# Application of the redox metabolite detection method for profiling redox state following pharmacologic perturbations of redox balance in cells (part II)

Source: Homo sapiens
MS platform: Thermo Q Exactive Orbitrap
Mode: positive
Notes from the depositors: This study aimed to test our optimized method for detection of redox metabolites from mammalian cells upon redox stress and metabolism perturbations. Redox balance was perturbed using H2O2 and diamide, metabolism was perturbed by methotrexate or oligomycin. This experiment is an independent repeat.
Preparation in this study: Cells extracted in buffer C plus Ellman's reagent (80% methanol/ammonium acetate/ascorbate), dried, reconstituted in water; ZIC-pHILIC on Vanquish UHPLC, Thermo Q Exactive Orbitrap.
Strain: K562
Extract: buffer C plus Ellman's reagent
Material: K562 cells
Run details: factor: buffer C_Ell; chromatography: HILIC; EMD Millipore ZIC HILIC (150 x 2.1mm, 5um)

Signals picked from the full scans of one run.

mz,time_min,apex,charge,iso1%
141.066,3.22,1.2e5,-,-
115.123,3.22,1.2e5,-,-
498.879,3.22,1.1e5,-,-
358.294,3.22,9.1e4,-,-
203.183,3.22,8.8e4,-,-
750.540,3.22,8.8e4,-,-
771.606,3.22,7.9e4,-,-
211.180,3.22,7.7e4,-,-
270.141,3.22,7.5e4,-,-
394.351,3.22,7.5e4,-,-
228.123,3.22,7.1e4,-,-
484.900,3.22,6.9e4,-,-
290.123,3.26,4.2e5,-,-
244.154,3.26,2.8e5,-,-
448.362,3.26,2.3e5,-,-
113.071,3.26,2.2e5,-,-
272.112,3.26,1.5e5,-,-
158.165,3.26,1.4e5,-,-
154.044,3.29,1.7e5,-,-
219.174,3.29,1.4e5,-,-
198.127,3.29,1.1e5,-,-
199.169,3.29,9.3e4,-,-
186.196,3.29,7.7e4,-,-
126.055,3.29,6.9e4,-,-
89.060,3.29,5.3e4,-,-
269.138,3.33,4.3e5,-,-
483.908,3.33,8.3e4,-,-
176.037,3.33,7.0e4,-,-
505.981,3.36,1.0e6,1,17
234.133,3.36,3.8e5,-,-
314.195,3.36,1.9e5,-,-
252.053,3.36,1.8e5,-,-
173.103,3.36,1.6e5,-,-
204.123,3.36,1.6e5,-,-
264.202,3.36,8.4e4,-,-
86.060,3.36,7.0e4,-,-
147.076,3.40,2.0e5,-,-
414.168,3.40,1.6e5,-,-
127.039,3.40,1.4e5,-,-
172.097,3.40,1.2e5,-,-
804.987,3.40,1.1e5,-,-
474.378,3.40,9.9e4,-,-
179.107,3.40,8.8e4,-,-
91.054,3.40,7.8e4,-,-
205.086,3.40,6.6e4,-,-
284.196,3.44,1.0e6,-,-
375.098,3.44,8.4e5,-,-
472.915,3.44,4.3e5,-,-
391.072,3.44,2.0e5,-,-
507.976,3.44,1.9e5,-,-
340.267,3.44,1.9e5,-,-
217.121,3.44,1.6e5,-,-
710.198,3.44,1.3e5,-,-
472.276,3.44,1.3e5,-,-
461.253,3.44,1.3e5,-,-
74.099,3.44,1.2e5,-,-
513.356,3.44,1.1e5,-,-
158.117,3.44,1.1e5,-,-
143.154,3.44,9.7e4,-,-
476.394,3.44,8.4e4,-,-
234.185,3.44,7.4e4,-,-
218.138,3.44,7.4e4,-,-
149.117,3.44,6.0e4,-,-
127.086,3.47,4.5e5,-,-
339.344,3.47,1.8e5,-,-
645.064,3.47,1.6e5,-,-
191.164,3.47,1.6e5,-,-
358.232,3.47,1.6e5,-,-
331.108,3.47,1.6e5,-,-
286.103,3.47,1.3e5,-,-
153.066,3.47,1.2e5,-,-
408.194,3.47,1.0e5,-,-
444.331,3.47,6.5e4,-,-
229.154,3.51,4.4e5,-,-
154.061,3.51,1.9e5,-,-
167.081,3.51,1.7e5,-,-
130.050,3.51,1.5e5,-,-
244.190,3.51,1.5e5,-,-
136.021,3.51,1.3e5,-,-
91.054,3.51,1.1e5,-,-
195.076,3.51,7.3e4,-,-
127.086,3.54,8.0e5,-,-
709.195,3.54,3.9e5,-,-
428.275,3.54,2.5e5,-,-
399.126,3.54,2.3e5,-,-
376.101,3.54,1.7e5,-,-
916.830,3.54,1.6e5,-,-
279.133,3.54,1.6e5,-,-
132.102,3.54,1.5e5,-,-
183.078,3.54,1.2e5,-,-
532.384,3.54,1.1e5,-,-
468.034,3.54,9.5e4,-,-
438.378,3.54,9.4e4,-,-
389.239,3.54,9.0e4,-,-
242.113,3.54,8.3e4,-,-
312.227,3.54,8.0e4,-,-
98.984,3.54,5.8e4,-,-
170.075,3.58,8.2e5,-,-
121.039,3.58,5.7e5,-,-
283.103,3.58,4.3e5,-,-
124.076,3.58,4.2e5,-,-
146.027,3.58,2.6e5,-,-
536.165,3.58,2.3e5,1,45
245.149,3.58,2.1e5,-,-
910.846,3.58,1.8e5,1,71
232.149,3.58,1.8e5,-,-
170.141,3.58,1.7e5,-,-
330.190,3.58,1.4e5,-,-
233.150,3.58,1.2e5,-,-
208.169,3.58,1.1e5,-,-
688.216,3.61,9.1e5,1,32
134.060,3.61,8.3e5,-,-
900.857,3.61,8.0e5,1,42
113.071,3.61,6.2e5,-,-
118.122,3.61,5.9e5,-,-
151.061,3.61,5.2e5,-,-
662.019,3.61,4.8e5,1,34
139.050,3.61,4.5e5,-,-
171.078,3.61,4.2e5,-,-
249.184,3.61,3.7e5,-,-
426.205,3.61,2.7e5,-,-
803.041,3.61,2.5e5,1,34
240.101,3.61,2.3e5,-,-
420.317,3.61,2.1e5,-,-
313.143,3.61,2.0e5,-,-
344.181,3.61,1.8e5,-,-
161.096,3.61,1.6e5,-,-
895.851,3.61,1.6e5,1,77
374.062,3.61,1.6e5,-,-
450.970,3.61,1.5e5,-,-
421.334,3.61,1.5e5,-,-
488.357,3.61,1.4e5,-,-
147.091,3.61,1.3e5,-,-
235.169,3.61,1.3e5,-,-
462.145,3.61,1.2e5,-,-
142.086,3.61,1.1e5,-,-
241.154,3.61,1.1e5,-,-
775.601,3.61,1.0e5,-,-
159.117,3.61,8.4e4,-,-
76.355,3.61,7.7e4,-,-
118.501,3.61,7.6e4,-,-
599.056,3.65,3.9e5,-,-
125.090,3.65,3.8e5,-,-
312.129,3.65,3.5e5,-,-
882.872,3.65,3.2e5,-,-
876.918,3.65,2.6e5,-,-
523.955,3.65,2.4e5,-,-
83.060,3.65,2.3e5,-,-
478.000,3.65,2.3e5,-,-
97.652,3.65,1.7e5,-,-
123.091,3.65,1.7e5,-,-
446.231,3.65,1.6e5,-,-
97.651,3.65,1.5e5,-,-
356.115,3.65,1.3e5,-,-
422.976,3.65,1.2e5,-,-
97.102,3.65,8.6e4,-,-
97.100,3.65,7.1e4,-,-
97.762,3.65,6.8e4,-,-
97.764,3.65,6.6e4,-,-
97.873,3.65,5.9e4,-,-
86.060,3.65,5.1e4,-,-
532.014,3.68,7.4e5,1,23
894.849,3.68,3.1e5,-,-
171.138,3.68,2.0e5,-,-
91.053,3.68,1.2e5,-,-
300.201,3.68,9.8e4,-,-
252.996,3.68,9.3e4,-,-
182.165,3.68,9.2e4,-,-
708.512,3.68,8.7e4,-,-
150.112,3.72,9.2e5,-,-
881.875,3.72,5.9e5,-,-
158.154,3.72,2.6e5,-,-
199.071,3.72,1.8e5,-,-
116.070,3.72,9.8e4,-,-
144.138,3.72,7.8e4,-,-
143.081,3.76,3.2e5,-,-
449.980,3.76,2.6e5,-,-
877.915,3.76,1.4e5,-,-
669.203,3.76,9.2e4,-,-
528.909,3.76,9.1e4,-,-
344.227,3.76,8.3e4,-,-
131.034,3.79,2.7e5,-,-
199.027,3.79,2.6e5,-,-
447.941,3.79,1.9e5,-,-
433.330,3.79,1.9e5,-,-
119.085,3.79,1.5e5,-,-
701.557,3.79,1.4e5,-,-
274.139,3.79,1.1e5,-,-
76.356,3.79,8.3e4,-,-
502.040,3.83,7.3e5,1,21
630.047,3.83,1.6e5,-,-
125.071,3.83,1.4e5,-,-
532.384,3.83,1.2e5,-,-
335.097,3.86,9.9e5,-,-
449.967,3.86,9.4e5,-,-
335.084,3.86,5.3e5,-,-
335.089,3.86,4.6e5,-,-
139.123,3.86,4.4e5,-,-
277.198,3.86,3.6e5,-,-
214.090,3.86,3.5e5,-,-
841.946,3.86,3.1e5,-,-
409.182,3.86,2.8e5,-,-
111.493,3.86,2.4e5,-,-
620.435,3.86,1.3e5,-,-
194.117,3.86,1.2e5,-,-
560.469,3.86,1.1e5,-,-
158.081,3.86,1.1e5,-,-
203.183,3.86,8.1e4,-,-
246.133,3.86,5.7e4,-,-
446.003,3.90,8.1e5,-,-
428.950,3.90,4.7e5,-,-
197.128,3.90,4.3e5,-,-
104.070,3.90,3.8e5,-,-
157.170,3.90,3.2e5,-,-
227.102,3.90,2.6e5,-,-
440.267,3.90,1.8e5,-,-
313.175,3.90,1.8e5,-,-
131.162,3.90,1.6e5,-,-
240.142,3.90,1.6e5,-,-
268.103,3.90,1.6e5,-,-
184.073,3.90,1.5e5,-,-
481.210,3.90,9.6e4,-,-
532.438,3.90,8.4e4,-,-
213.098,3.93,5.6e5,-,-
335.126,3.93,3.8e5,-,-
226.180,3.93,3.4e5,-,-
187.126,3.93,2.1e5,-,-
114.066,3.93,2.0e5,-,-
279.158,3.93,1.8e5,-,-
339.344,3.93,1.6e5,-,-
338.113,3.93,1.3e5,-,-
576.409,3.93,9.8e4,-,-
842.948,3.93,9.8e4,-,-
334.943,3.93,9.5e4,-,-
264.143,3.93,9.1e4,-,-
83.775,3.93,8.5e4,-,-
190.107,3.97,4.2e5,-,-
491.981,3.97,2.8e5,-,-
435.939,3.97,2.6e5,-,-
436.932,3.97,2.5e5,-,-
421.959,3.97,1.8e5,-,-
90.546,3.97,1.4e5,-,-
244.190,3.97,1.4e5,-,-
74.097,3.97,1.3e5,-,-
360.362,3.97,1.2e5,-,-
816.640,3.97,7.8e4,-,-
172.060,4.00,3.3e5,-,-
257.113,4.00,2.0e5,-,-
90.547,4.00,1.8e5,-,-
86.060,4.00,1.1e5,-,-
251.077,4.04,8.2e5,-,-
137.046,4.07,6.7e5,-,-
258.108,4.07,2.0e5,-,-
158.117,4.11,2.4e5,-,-
279.101,4.11,2.1e5,-,-
180.087,4.11,1.5e5,-,-
74.060,4.11,9.2e4,-,-
415.037,4.14,4.3e5,-,-
112.050,4.14,3.4e5,-,-
445.034,4.14,1.5e5,-,-
260.149,4.14,1.5e5,-,-
242.222,4.14,7.2e4,-,-
412.860,4.21,2.4e5,-,-
444.031,4.25,9.4e5,-,-
512.140,4.25,3.8e5,-,-
215.102,4.25,3.5e5,-,-
143.081,4.25,1.8e5,-,-
336.023,4.29,1.1e6,-,-
180.065,4.29,3.5e5,-,-
186.076,4.29,2.6e5,-,-
130.050,4.29,2.1e5,-,-
119.085,4.29,1.4e5,-,-
250.999,4.29,1.0e5,-,-
220.106,4.32,5.7e5,-,-
813.973,4.32,3.0e5,-,-
137.065,4.36,3.5e5,-,-
163.133,4.36,1.5e5,-,-
90.108,4.36,9.3e4,-,-
414.058,4.39,5.8e5,-,-
418.999,4.39,2.6e5,-,-
146.117,4.39,2.0e5,-,-
103.751,4.39,1.2e5,-,-
298.113,4.43,2.6e5,-,-
152.056,4.43,1.8e5,-,-
380.963,4.50,6.4e5,-,-
414.100,4.50,5.1e5,-,-
203.110,4.50,3.5e5,-,-
413.903,4.50,3.2e5,-,-
350.986,4.53,3.0e5,-,-
491.981,4.53,2.4e5,-,-
279.101,4.53,2.0e5,-,-
413.776,4.57,7.9e5,-,-
115.063,4.57,4.2e5,-,-
328.138,4.57,2.6e5,-,-
396.979,4.60,1.0e6,-,-
412.861,4.60,3.0e5,-,-
103.500,4.64,8.8e5,-,-
98.023,4.64,3.8e5,-,-
351.010,4.64,2.2e5,-,-
90.108,4.64,2.1e5,-,-
73.617,4.64,1.5e5,-,-
221.115,4.67,9.3e5,-,-
414.232,4.67,8.7e5,-,-
90.055,4.67,6.4e5,-,-
89.997,4.67,5.3e5,-,-
89.995,4.67,4.0e5,-,-
227.084,4.71,1.0e6,-,-
220.031,4.71,3.6e5,-,-
229.154,4.74,1.0e6,-,-
166.078,4.74,9.3e5,-,-
180.077,4.74,7.4e5,-,-
215.139,4.74,7.0e5,-,-
114.037,4.74,4.1e5,-,-
138.066,4.74,4.0e5,-,-
364.989,4.74,3.9e5,-,-
242.099,4.74,3.4e5,-,-
394.016,4.74,3.2e5,-,-
128.053,4.74,3.0e5,-,-
91.053,4.74,2.5e5,-,-
88.278,4.74,2.4e5,-,-
76.356,4.74,2.1e5,-,-
76.355,4.74,1.6e5,-,-
118.065,4.78,8.1e5,-,-
91.054,4.78,8.0e5,-,-
289.055,4.78,6.9e5,-,-
426.205,4.78,6.1e5,-,-
107.049,4.78,5.4e5,-,-
121.078,4.78,4.1e5,-,-
174.058,4.78,3.7e5,-,-
166.143,4.78,3.5e5,-,-
111.081,4.78,3.5e5,-,-
319.019,4.78,3.2e5,-,-
217.064,4.78,2.1e5,-,-
170.081,4.78,1.8e5,-,-
167.083,4.82,5.9e5,-,-
128.101,4.82,5.3e5,-,-
332.331,4.82,3.2e5,-,-
190.086,4.82,2.7e5,-,-
572.085,4.82,2.7e5,-,-
77.038,4.82,2.5e5,-,-
298.114,4.82,1.9e5,-,-
119.073,4.82,1.3e5,-,-
308.117,4.82,1.1e5,-,-
120.086,4.85,5.5e5,-,-
787.602,4.85,5.1e5,-,-
762.590,4.85,4.3e5,1,27
88.076,4.85,4.1e5,-,-
375.098,4.85,3.5e5,-,-
166.030,4.85,2.5e5,-,-
189.123,4.85,1.9e5,-,-
172.097,4.85,1.9e5,-,-
594.029,4.85,1.3e5,-,-
246.169,4.85,1.3e5,-,-
79.054,4.85,1.1e5,-,-
130.061,4.85,9.5e4,-,-
84.507,4.85,9.5e4,-,-
90.658,4.85,7.6e4,-,-
337.030,4.89,9.7e5,1,17
788.614,4.89,6.6e5,-,-
735.571,4.89,2.3e5,-,-
132.065,4.89,1.9e5,-,-
744.588,4.89,1.6e5,-,-
462.146,4.89,1.4e5,-,-
360.362,4.89,1.2e5,-,-
813.682,4.89,1.2e5,-,-
444.331,4.89,1.2e5,-,-
365.206,4.89,9.5e4,-,-
413.785,4.89,7.3e4,-,-
86.060,4.92,8.6e5,-,-
126.022,4.92,3.5e5,-,-
346.160,4.92,2.5e5,-,-
255.097,4.92,2.3e5,-,-
168.032,4.92,2.3e5,-,-
139.123,4.92,2.3e5,-,-
302.123,4.92,2.0e5,-,-
367.005,4.92,2.0e5,-,-
704.577,4.92,1.9e5,-,-
814.630,4.92,1.5e5,-,-
183.078,4.92,1.5e5,-,-
128.070,4.92,1.4e5,-,-
184.073,4.92,1.2e5,-,-
219.142,4.92,1.1e5,-,-
192.086,4.92,1.1e5,-,-
447.973,4.92,1.1e5,-,-
464.373,4.92,1.0e5,-,-
482.404,4.92,9.9e4,-,-
247.092,4.92,9.1e4,-,-
772.618,4.92,8.9e4,-,-
176.092,4.92,8.6e4,-,-
90.658,4.92,8.5e4,-,-
874.896,4.92,8.1e4,-,-
314.109,4.92,7.7e4,-,-
276.143,4.96,7.3e5,1,16
200.091,4.96,3.9e5,-,-
758.568,4.96,3.9e5,-,-
395.126,4.96,3.3e5,-,-
226.180,4.96,2.9e5,-,-
345.086,4.96,2.5e5,-,-
174.076,4.96,2.2e5,-,-
381.111,4.96,2.0e5,-,-
